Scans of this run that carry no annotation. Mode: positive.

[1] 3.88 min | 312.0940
251.099	100
223.108	70
120.080	64
230.084	56
254.077	40
208.088	36
213.096	34
251.117	33
294.107	33
187.081	29
294.119	27
279.095	25
267.063	25
223.120	22

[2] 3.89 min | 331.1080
227.088	100
215.051	29
215.063	23
165.089	20
250.106	15
215.128	9
228.097	7
232.097	7
273.097	7
98.024	7
87.044	7
158.060	6
249.103	6
211.094	6

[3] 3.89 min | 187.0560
144.080	100
146.059	90
144.044	87
116.049	86
144.051	70
129.052	67
158.102	63
131.069	63
161.073	62
117.052	58
145.076	58
142.070	56
144.039	45
145.042	39

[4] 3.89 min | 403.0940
229.069	100
269.106	11
322.133	6
357.110	5
179.035	5
230.073	5
386.255	4
157.047	4
287.113	4
274.082	4
386.231	4
386.192	3
293.217	3
217.103	3

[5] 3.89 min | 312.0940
223.110	100
294.115	93
251.104	81
230.080	74
267.073	48
254.085	42
251.090	35
120.084	34
295.213	33
177.021	28
241.091	26
279.087	23
210.071	23
239.106	23

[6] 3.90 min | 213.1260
86.098	100
170.100	73
131.077	73
141.114	66
131.039	61
186.091	54
131.943	53
168.082	52
169.084	47
171.111	47
141.072	37
69.072	34
154.066	28
187.060	28

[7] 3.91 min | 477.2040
460.250	100
108.082	72
442.246	44
244.148	37
460.282	31
190.125	30
108.048	30
292.114	28
300.844	27
418.193	27
395.169	23
278.089	23
360.153	23
424.229	23

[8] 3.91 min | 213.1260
170.099	100
168.084	82
186.092	48
93.987	45
115.060	42
131.063	41
128.063	38
141.074	37
152.014	36
130.070	36
130.063	33
167.077	31
141.068	31
171.091	29

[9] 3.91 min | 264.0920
149.024	100
237.105	35
98.096	15
148.074	14
183.116	12
160.041	11
98.103	11
148.081	11
79.059	10
246.197	9
81.070	9
117.073	8
121.065	7
130.027	7

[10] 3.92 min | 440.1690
310.075	100
275.146	59
184.082	56
147.044	44
184.069	31
275.155	26
129.111	26
310.093	24
218.055	23
186.051	23
112.091	22
173.984	21
226.064	18
156.108	18

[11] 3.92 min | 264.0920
149.027	100
149.017	59
160.042	56
81.075	40
98.097	32
130.030	28
148.075	24
183.113	23
166.053	19
148.041	18
247.059	16
102.035	13
218.121	13
165.096	12

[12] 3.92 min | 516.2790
133.086	100
89.061	35
155.068	26
99.045	25
516.274	20
136.070	17
499.281	16
207.068	15
261.134	15
129.053	15
87.044	14
152.115	14
239.152	13
217.108	13

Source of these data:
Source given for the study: cover crops
Preparation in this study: Root exudates analyzed by UPLC coupled to Xevo G2-XS Q-TOF mass spectrometer in fast DDA mode.
Study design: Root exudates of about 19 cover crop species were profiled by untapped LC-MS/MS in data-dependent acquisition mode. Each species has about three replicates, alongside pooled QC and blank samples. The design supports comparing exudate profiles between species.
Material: root exudate
Title: CoverCrop RootExudates LCMS/MS DDA
Tags: cover crops
Repository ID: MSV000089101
